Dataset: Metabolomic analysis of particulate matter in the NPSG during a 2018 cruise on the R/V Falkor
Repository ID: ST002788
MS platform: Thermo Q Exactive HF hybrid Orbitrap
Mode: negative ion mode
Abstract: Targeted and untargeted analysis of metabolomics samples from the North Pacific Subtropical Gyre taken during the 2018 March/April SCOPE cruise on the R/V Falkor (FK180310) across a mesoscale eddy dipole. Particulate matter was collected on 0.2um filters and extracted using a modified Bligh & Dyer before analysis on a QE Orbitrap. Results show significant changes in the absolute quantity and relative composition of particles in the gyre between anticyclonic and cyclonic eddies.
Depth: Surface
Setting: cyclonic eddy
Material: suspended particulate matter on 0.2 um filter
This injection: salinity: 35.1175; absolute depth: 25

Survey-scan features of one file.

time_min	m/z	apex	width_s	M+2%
0.09	143.035	3.1e5	7	-
0.09	155.035	3.1e5	5	-
0.09	94.913	2.2e5	5	-
0.09	141.019	1.5e5	5	-
0.15	195.905	3.4e5	7	-
0.17	261.135	1.6e5	11	-
0.17	215.074	1.1e5	6	-
0.17	111.044	1.0e5	5	-
0.19	293.176	1.5e5	9	-
0.19	329.161	1.2e5	6	-
0.20	124.998	1.3e5	9	-
0.20	229.144	1.1e5	6	-
0.20	345.155	1.1e5	9	-
0.22	331.177	1.7e5	15	-
0.22	245.139	1.4e5	31	-
0.22	103.039	1.2e5	13	-
0.22	357.192	1.1e5	9	-
0.22	83.049	1.0e5	8	-
0.22	272.884	9.6e4	7	-
0.23	227.413	2.1e5	15	-
0.23	227.092	1.6e5	6	-
0.23	125.060	1.4e5	12	-
0.25	171.067	5.3e5	7	-
0.25	121.040	1.7e5	21	-
0.25	247.119	1.6e5	71	-
0.25	134.071	1.6e5	9	-
0.25	183.067	1.5e5	11	-
0.25	293.161	1.3e5	8	-
0.27	336.328	1.8e5	17	-
0.27	257.140	1.6e5	12	-
0.27	60.974	1.5e5	9	-
0.27	227.201	1.3e5	27	-
0.27	75.993	1.3e5	8	-
0.27	299.150	1.3e5	9	-
0.27	325.185	1.2e5	10	-
0.28	73.028	3.2e5	75	-
0.28	111.055	3.1e5	7	-
0.28	60.957	2.9e5	67	-
0.28	114.019	2.0e5	29	-
0.28	305.125	2.0e5	29	-
0.28	128.034	1.8e5	9	-
0.28	199.097	1.1e5	6	-
0.30	114.935	5.4e5	45	-
0.30	82.029	4.2e5	13	-
0.30	96.056	1.8e5	19	-
0.30	189.113	1.1e5	8	-
0.31	129.018	2.7e5	38	-
0.31	60.016	1.2e5	11	-
0.33	131.035	5.1e5	12	-
0.33	118.040	4.5e5	12	-
0.33	133.051	3.4e5	11	-
0.33	172.062	1.7e5	6	-
0.33	334.896	1.5e5	6	-
0.33	97.040	1.5e5	26	-
0.34	91.021	2.9e5	31	-
0.34	312.902	1.1e5	19	-
0.34	167.070	8.8e4	9	-
0.36	80.964	3.3e5	24	-
0.36	61.027	2.7e5	58	-
0.36	199.133	1.2e5	7	-
0.37	68.013	5.7e5	8	-
0.37	65.013	4.9e5	6	-
0.37	111.019	2.1e5	12	-
0.37	61.009	2.0e5	19	-
0.37	95.024	2.0e5	24	-
0.37	122.035	1.8e5	16	-
0.37	99.019	1.8e5	19	-
0.37	100.039	1.8e5	24	-
0.37	93.008	1.5e5	12	-
0.37	311.169	1.4e5	28	-
0.37	277.166	1.3e5	26	-
0.39	121.051	4.6e5	17	-
0.39	105.045	4.1e5	6	-
0.39	198.078	2.1e5	12	-
0.39	60.974	1.6e5	18	-
0.39	290.133	1.1e5	10	-
0.40	120.056	5.6e5	4	-
0.40	130.040	5.0e5	13	-
0.40	315.145	2.2e5	105	-
0.40	227.407	2.2e5	15	-
0.40	128.034	1.9e5	30	-
0.40	121.028	1.5e5	20	-
0.40	117.091	1.4e5	41	-
0.40	96.008	1.3e5	10	-
0.40	191.093	1.3e5	37	-
0.40	285.135	1.1e5	7	-
0.42	278.133	2.1e5	46	-
0.42	144.056	1.9e5	7	-
0.42	61.009	1.7e5	22	-
0.42	227.092	1.5e5	15	-
0.42	247.082	1.5e5	19	-
0.42	124.998	1.4e5	9	-
0.44	257.140	1.7e5	37	-
0.44	403.198	1.3e5	7	-
0.45	157.015	1.0e5	10	-
0.47	229.144	1.8e5	27	-
0.47	157.086	1.3e5	47	-
0.48	61.027	1.9e5	8	-
0.48	83.049	1.2e5	10	-
0.50	219.087	4.9e5	236	-
0.50	61.002	4.1e5	9	-
0.50	227.403	2.3e5	11	-
0.50	275.150	1.8e5	40	-
0.50	405.213	1.4e5	43	-
0.50	89.023	1.3e5	27	-
0.52	137.035	1.5e5	11	-
0.52	103.039	1.4e5	12	-
0.52	349.187	1.4e5	14	-
0.52	260.122	1.3e5	10	-
0.52	225.113	1.2e5	11	-
0.52	125.035	1.2e5	14	-
0.55	60.974	1.8e5	46	-
0.55	235.082	1.7e5	33	-
0.55	373.187	1.2e5	7	-
0.55	287.150	1.1e5	11	-
0.56	171.067	3.5e5	8	-
0.56	198.078	1.8e5	5	-
0.56	215.165	1.6e5	21	-
0.58	87.008	4.8e5	19	-
0.58	61.036	2.1e5	49	-
0.58	146.071	1.7e5	23	-
0.58	363.167	1.5e5	30	-
0.59	154.947	1.5e5	12	-
0.59	199.133	1.2e5	22	-
0.59	449.240	1.2e5	6	-
0.61	301.166	1.4e5	13	-
0.61	156.942	8.7e4	19	-
0.61	127.075	8.7e4	15	-
0.62	95.979	4.4e5	232	-
0.62	117.018	1.1e5	8	-
0.65	84.008	1.5e5	15	-
0.65	261.135	1.3e5	25	-
0.65	143.034	1.1e5	7	-
0.65	119.034	1.0e5	13	-
0.69	345.156	1.2e5	9	-
0.70	149.994	2.1e5	68	-
0.70	88.039	1.1e5	10	-
0.70	319.140	1.0e5	9	-
0.72	225.113	1.1e5	8	-
0.73	124.998	1.3e5	22	-
0.73	239.140	1.1e5	11	-
0.73	199.061	8.7e4	7	-
0.75	61.004	1.5e5	9	-
0.75	214.080	1.0e5	9	-
0.75	293.161	9.8e4	5	-
0.75	123.044	9.2e4	9	-
0.77	61.010	1.6e5	20	-
0.77	389.182	1.5e5	15	-
0.78	235.119	3.1e5	144	-
0.78	287.114	1.7e5	24	-
0.78	238.949	1.1e5	26	-
0.81	227.201	1.0e5	19	-
0.83	131.035	4.8e5	6	-
0.83	68.013	4.5e5	5	-
0.83	163.062	3.2e5	3	-
0.83	162.067	2.0e5	10	-
0.83	261.098	1.2e5	19	-
0.84	301.166	1.4e5	15	-
0.86	60.870	5.4e5	7	-
0.86	227.092	1.4e5	54	-
0.86	127.075	1.3e5	30	-
0.87	227.396	2.1e5	30	-
0.87	229.144	1.7e5	4	-
0.89	61.027	2.9e5	43	-
0.89	157.015	1.0e5	10	-
0.90	60.957	2.1e5	10	-
0.90	61.008	1.6e5	29	-
0.90	188.939	1.4e5	26	-
0.90	231.124	1.1e5	8	-
0.90	89.023	8.9e4	6	-
0.92	391.198	2.0e5	55	-
0.94	61.017	3.4e5	7	-
0.94	277.166	1.6e5	31	-
0.94	319.140	1.4e5	29	-
0.95	117.055	1.3e5	14	-
0.95	215.165	1.3e5	5	-
0.95	101.034	1.2e5	55	-
0.95	189.113	9.5e4	12	-
0.95	365.182	9.0e4	7	-
0.97	166.054	6.2e5	467	-
0.97	130.040	5.8e5	7	-
0.97	82.040	5.6e5	6	-
0.97	105.045	5.4e5	4	-
0.97	121.051	5.0e5	6	-
0.97	68.013	4.8e5	7	-
0.97	131.035	4.6e5	4	-
0.97	171.067	4.6e5	3	-
0.97	118.040	4.6e5	4	-
0.97	148.051	4.5e5	4	-
0.97	65.013	4.3e5	5	-
0.97	157.051	4.3e5	6	-
0.97	136.051	4.0e5	4	-
0.97	124.051	3.5e5	6	-
0.97	189.077	2.8e5	12	-
0.97	146.071	2.7e5	4	-
0.97	147.066	2.7e5	5	-
0.97	198.078	2.3e5	4	-
0.97	99.019	2.1e5	14	-
0.97	96.008	1.5e5	7	-
0.98	287.114	1.7e5	7	-
0.98	111.044	1.1e5	10	-
0.98	169.086	9.2e4	12	-
0.98	151.039	9.1e4	7	-
1.00	60.978	1.6e5	27	-
1.00	331.140	1.6e5	60	-
1.01	227.129	2.0e5	69	-
1.01	96.984	8.6e4	6	-
1.06	134.960	1.4e5	17	-
1.07	100.039	1.4e5	14	-
1.07	247.082	1.0e5	33	-
1.09	134.035	4.3e5	5	-
1.09	150.066	3.4e5	5	-
1.09	163.062	2.7e5	6	-
1.09	90.009	1.7e5	8	-
1.09	124.998	9.3e4	7	-
1.10	82.029	4.6e5	7	-
1.10	136.051	4.0e5	4	-
1.10	124.051	2.9e5	5	-
1.10	138.066	2.2e5	7	-
1.10	235.082	1.5e5	4	-
1.10	231.124	1.3e5	6	-
1.10	172.976	1.0e5	18	-
1.12	103.039	1.5e5	32	-
1.14	114.935	4.9e5	19	-
1.14	227.389	2.1e5	14	-
1.14	157.086	1.4e5	12	-
1.14	560.876	1.3e5	8	-
1.14	261.098	1.1e5	9	-
1.14	315.182	8.5e4	13	-
1.15	60.870	5.3e5	6	-
1.15	363.166	1.4e5	56	-
1.15	111.044	1.2e5	32	-
1.15	449.240	9.8e4	9	-
1.17	61.036	2.4e5	27	-
1.17	301.130	1.6e5	68	-
1.18	301.166	1.1e5	5	-
1.18	285.135	9.7e4	7	-
1.20	100.039	1.5e5	12	-
1.20	349.187	9.4e4	6	-
1.21	135.970	5.1e5	82	-
1.21	61.009	2.2e5	14	-
1.21	84.008	1.5e5	8	-
1.21	325.185	1.2e5	7	-
1.21	162.959	1.1e5	14	-
1.21	359.171	1.0e5	10	-
1.23	290.133	1.5e5	32	-
1.23	117.091	1.3e5	16	-
1.23	225.113	1.0e5	12	-
1.24	172.957	4.6e5	239	-
1.24	119.034	1.7e5	5	-
1.26	123.901	1.6e5	47	-
1.27	203.056	7.7e4	6	-
1.30	329.161	1.6e5	48	-
1.30	83.049	1.4e5	11	-
1.30	124.998	1.3e5	13	-
1.30	199.133	1.0e5	6	-
1.32	95.024	1.6e5	9	-
1.32	311.169	1.5e5	10	-
1.32	405.213	1.1e5	20	-
1.32	137.035	1.1e5	8	-
1.33	61.009	1.7e5	10	-
1.33	189.113	1.3e5	9	-
1.33	200.173	1.2e5	27	-
1.33	213.073	1.2e5	10	-
1.35	60.869	6.1e5	5	-
1.35	61.027	2.7e5	13	-
1.35	227.386	2.0e5	14	-
1.36	96.976	3.2e5	161	-
1.36	349.187	1.1e5	5	-
1.36	119.034	1.0e5	5	-
1.38	333.156	4.1e5	114	-
1.38	317.161	3.4e5	93	-
1.38	84.008	1.4e5	11	-
1.38	74.024	1.2e5	13	-
1.38	146.024	1.0e5	10	-
1.38	125.060	7.0e4	4	-
1.40	114.935	4.8e5	18	-
1.40	146.071	1.7e5	13	-
1.40	231.124	9.5e4	6	-
1.40	135.067	9.2e4	12	-
1.41	154.947	2.2e5	53	-
1.43	107.024	2.3e5	25	-
1.43	122.035	2.2e5	12	-
1.43	162.066	2.0e5	14	-
1.43	186.078	1.9e5	14	-
1.43	239.140	1.3e5	7	-
1.44	120.056	5.3e5	11	-
1.44	130.040	5.0e5	6	-
1.44	131.035	4.4e5	6	-
1.44	105.045	4.3e5	6	-
1.44	171.067	4.1e5	8	-
1.44	118.040	3.8e5	6	-
1.44	121.051	3.7e5	11	-
1.44	123.055	3.6e5	11	-
1.44	133.051	2.7e5	9	-
1.44	90.009	2.0e5	8	-
1.46	227.382	1.9e5	36	-
1.47	271.119	2.5e5	122	-
1.47	245.139	1.6e5	25	-
1.47	277.166	1.5e5	21	-
1.47	151.039	1.2e5	9	-
1.47	117.091	1.1e5	26	-
1.49	255.047	2.0e5	5	-
1.49	331.177	1.7e5	99	-
1.49	285.135	1.3e5	25	-
1.50	121.028	1.4e5	46	-
1.52	92.024	5.2e5	5	-
1.52	82.040	5.1e5	4	-
1.52	65.013	5.0e5	7	-
1.52	68.013	4.2e5	11	-
1.52	148.051	4.1e5	11	-
1.52	134.035	3.8e5	11	-
1.52	150.066	3.8e5	11	-
1.52	163.062	3.2e5	13	-
1.52	136.051	3.1e5	6	-
1.52	65.997	3.1e5	8	-
1.52	114.019	2.6e5	10	-
1.52	110.035	2.2e5	10	-
1.52	99.019	1.8e5	11	-
1.52	345.156	1.5e5	40	-
1.52	149.046	1.3e5	12	-
1.52	261.098	1.3e5	18	-
1.52	247.101	1.3e5	5	-
1.52	111.019	1.2e5	12	-
1.53	114.935	5.5e5	5	-
1.53	147.066	2.3e5	16	-
1.53	560.876	1.6e5	14	-
1.53	290.133	1.0e5	17	-
1.53	205.159	8.9e4	11	-
1.53	184.062	6.9e4	8	-
1.55	60.870	5.2e5	14	-
1.55	257.103	2.3e5	64	-
1.56	359.268	2.5e5	16	-
1.58	61.027	2.5e5	8	-
1.58	247.082	1.3e5	18	-
1.58	189.113	1.1e5	6	-
1.59	96.056	1.4e5	6	-
1.59	315.181	9.9e4	6	-
1.61	336.328	1.8e5	71	-
1.61	355.240	1.5e5	7	-
1.61	311.169	1.3e5	29	-
1.61	246.930	1.2e5	14	-
1.61	84.008	1.2e5	7	-
1.61	167.071	8.1e4	8	-
1.62	171.138	5.6e5	12	-
1.62	263.114	2.5e5	39	-
1.62	61.009	2.1e5	20	-
1.62	185.154	2.1e5	44	-
1.62	275.150	1.8e5	21	-
1.64	61.027	2.8e5	10	-
1.64	110.035	1.7e5	7	-
1.66	293.176	2.4e5	15	-
1.66	199.134	1.6e5	29	-
1.67	114.935	4.3e5	8	-
1.67	172.138	2.4e5	5	-
1.67	374.257	2.0e5	10	-
1.67	138.066	1.9e5	9	-
1.67	229.108	1.8e5	95	-
1.67	101.034	1.6e5	23	-
1.67	169.086	1.6e5	15	-
1.67	225.113	1.2e5	14	-
1.67	375.263	1.2e5	9	-
1.69	358.262	2.9e5	9	-
1.69	375.203	1.9e5	48	-
1.69	261.135	1.5e5	16	-
1.70	373.250	2.0e5	14	-
1.70	357.256	1.4e5	10	-
1.70	345.156	1.2e5	17	-
1.70	293.161	9.3e4	8	-
1.72	155.071	2.4e5	23	-
1.72	560.876	1.6e5	11	-
1.72	293.125	1.1e5	6	-
1.72	153.091	1.1e5	7	-
1.72	389.219	8.0e4	11	-
1.73	201.113	2.9e5	16	-
1.73	213.113	1.1e5	22	-
1.73	155.107	7.6e4	7	-
1.75	60.975	1.9e5	5	-
1.75	215.165	1.8e5	13	-
1.76	61.002	3.8e5	11	-
1.76	61.009	1.9e5	23	-
1.78	273.135	4.7e5	119	-
1.78	361.284	1.9e5	12	-
1.78	117.055	1.0e5	12	-
1.79	89.023	8.9e4	4	-
1.81	114.935	5.1e5	12	-
1.81	61.027	2.5e5	5	-
1.81	363.167	1.4e5	13	-
1.81	389.182	1.3e5	19	-
1.82	242.176	3.1e5	7	-
1.82	103.039	9.2e4	9	-
1.82	157.015	8.5e4	6	-
1.82	122.966	7.2e4	5	-
1.82	167.071	7.0e4	7	-
1.84	61.017	5.6e5	5	-
1.84	377.279	2.1e5	19	-
1.84	125.060	1.2e5	13	-
1.84	185.118	1.2e5	16	-
1.84	124.998	1.1e5	28	-
1.84	163.076	1.1e5	13	-
